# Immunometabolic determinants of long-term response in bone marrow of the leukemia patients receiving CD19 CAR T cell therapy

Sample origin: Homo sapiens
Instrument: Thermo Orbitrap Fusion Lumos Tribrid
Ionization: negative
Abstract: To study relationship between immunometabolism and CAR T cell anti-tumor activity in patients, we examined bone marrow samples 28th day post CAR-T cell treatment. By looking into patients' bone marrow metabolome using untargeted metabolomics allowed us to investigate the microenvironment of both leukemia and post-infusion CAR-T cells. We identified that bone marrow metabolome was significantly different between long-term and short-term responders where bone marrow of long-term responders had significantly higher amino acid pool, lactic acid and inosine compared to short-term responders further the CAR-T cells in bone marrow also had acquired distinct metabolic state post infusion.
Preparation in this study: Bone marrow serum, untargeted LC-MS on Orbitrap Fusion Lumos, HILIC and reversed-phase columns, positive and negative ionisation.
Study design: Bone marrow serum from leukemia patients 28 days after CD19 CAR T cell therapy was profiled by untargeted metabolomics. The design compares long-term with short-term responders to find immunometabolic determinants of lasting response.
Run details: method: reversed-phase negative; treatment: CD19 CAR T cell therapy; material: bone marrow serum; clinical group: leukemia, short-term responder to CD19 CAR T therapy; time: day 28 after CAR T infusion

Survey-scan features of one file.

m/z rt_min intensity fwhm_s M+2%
736.8284 0.90 2.4e5 2 -
462.8787 0.90 2.1e5 4 -
464.8791 0.90 2.1e5 2 -
598.8540 0.90 2.0e5 4 -
668.8408 0.90 2.0e5 2 -
770.8660 0.91 1.3e6 4 -
838.8531 0.91 8.8e5 4 21
650.8679 0.91 7.5e5 5 -
718.8550 0.91 7.2e5 4 -
906.8407 0.91 6.8e5 4 -
786.8428 0.91 6.2e5 5 -
711.8384 0.91 6.0e5 2 -
546.8355 0.91 4.8e5 4 -
854.3304 0.91 4.7e5 4 -
779.8243 0.91 4.5e5 4 -
614.8235 0.91 4.2e5 5 -
888.3249 0.91 3.8e5 5 -
580.8651 0.91 3.5e5 3 -
682.8110 0.91 3.4e5 3 -
847.8103 0.91 3.0e5 4 -
990.8040 0.91 3.0e5 2 -
886.7723 0.91 2.9e5 4 -
752.3497 0.91 2.8e5 4 -
716.8416 0.91 2.8e5 4 -
954.7606 0.91 2.7e5 5 -
922.3188 0.91 2.6e5 4 -
818.7860 0.91 2.5e5 3 -
750.7977 0.91 2.4e5 3 -
200.9653 0.91 2.2e5 4 -
784.8297 0.91 2.0e5 4 -
747.8696 0.92 1.2e6 5 -
781.8633 0.92 1.1e6 4 -
815.8573 0.92 1.0e6 5 -
849.8507 0.92 9.2e5 4 -
713.8762 0.92 8.6e5 4 -
883.8445 0.92 8.1e5 4 -
789.8512 0.92 7.7e5 5 -
857.8378 0.92 7.0e5 4 -
755.8567 0.92 6.2e5 6 -
679.8824 0.92 6.0e5 5 -
1061.7993 0.92 3.2e5 6 -
734.8285 0.92 2.9e5 3 -
1095.7954 0.92 2.7e5 2 -
771.8293 0.92 2.6e5 4 -
824.3459 0.92 2.5e5 5 -
722.3643 0.92 2.0e5 3 -
178.2953 0.93 1.2e6 5 -
917.8388 0.93 6.7e5 4 -
951.8317 0.93 6.6e5 5 -
891.8319 0.93 6.3e5 5 -
721.8635 0.93 6.2e5 4 -
959.8194 0.93 5.3e5 3 -
748.3708 0.93 4.8e5 4 -
925.8252 0.93 4.6e5 4 -
985.8252 0.93 4.6e5 4 -
1053.8122 0.93 4.5e5 4 -
805.8232 0.93 3.3e5 4 -
737.8359 0.93 2.7e5 5 -
680.3837 0.93 2.2e5 2 -
314.9327 0.94 9.3e5 5 -
246.9449 0.94 7.3e5 3 -
823.8447 0.94 7.2e5 4 -
722.8598 0.94 5.5e5 4 -
745.8678 0.94 5.0e5 4 -
654.8706 0.94 4.5e5 5 -
450.9077 0.94 4.4e5 4 -
518.8950 0.94 4.3e5 5 -
586.8822 0.94 4.2e5 4 -
687.8702 0.94 3.4e5 3 -
994.8134 0.94 3.2e5 4 -
993.8130 0.94 3.0e5 5 -
899.8193 0.94 2.9e5 4 -
666.8410 0.94 2.6e5 5 -
892.3318 0.94 2.6e5 3 -
718.3562 0.94 2.5e5 4 -
869.8946 0.94 2.4e5 4 -
892.9602 0.95 5.2e5 6 -
485.0355 0.95 4.4e5 7 -
774.9233 0.95 4.2e5 6 -
839.8156 0.95 3.8e5 4 -
858.8350 0.95 3.8e5 4 -
820.3370 0.95 3.7e5 5 -
714.3779 0.95 3.5e5 4 -
865.8251 0.95 3.4e5 4 -
797.8378 0.95 2.9e5 4 -
915.8367 0.95 2.5e5 5 -
878.9448 0.95 2.2e5 5 -
756.9857 0.96 8.0e5 7 -
1087.8068 0.96 7.2e5 5 -
1019.8195 0.96 7.1e5 6 -
824.9733 0.96 6.5e5 7 -
1155.7940 0.96 5.6e5 4 -
946.8097 0.96 5.6e5 6 -
1120.7864 0.96 5.1e5 2 -
1209.7727 0.96 4.4e5 4 -
1228.7722 0.96 4.3e5 4 -
1235.2796 0.96 4.2e5 5 -
1269.2744 0.96 4.1e5 4 -
960.9486 0.96 4.0e5 6 -
740.9278 0.96 4.0e5 6 -
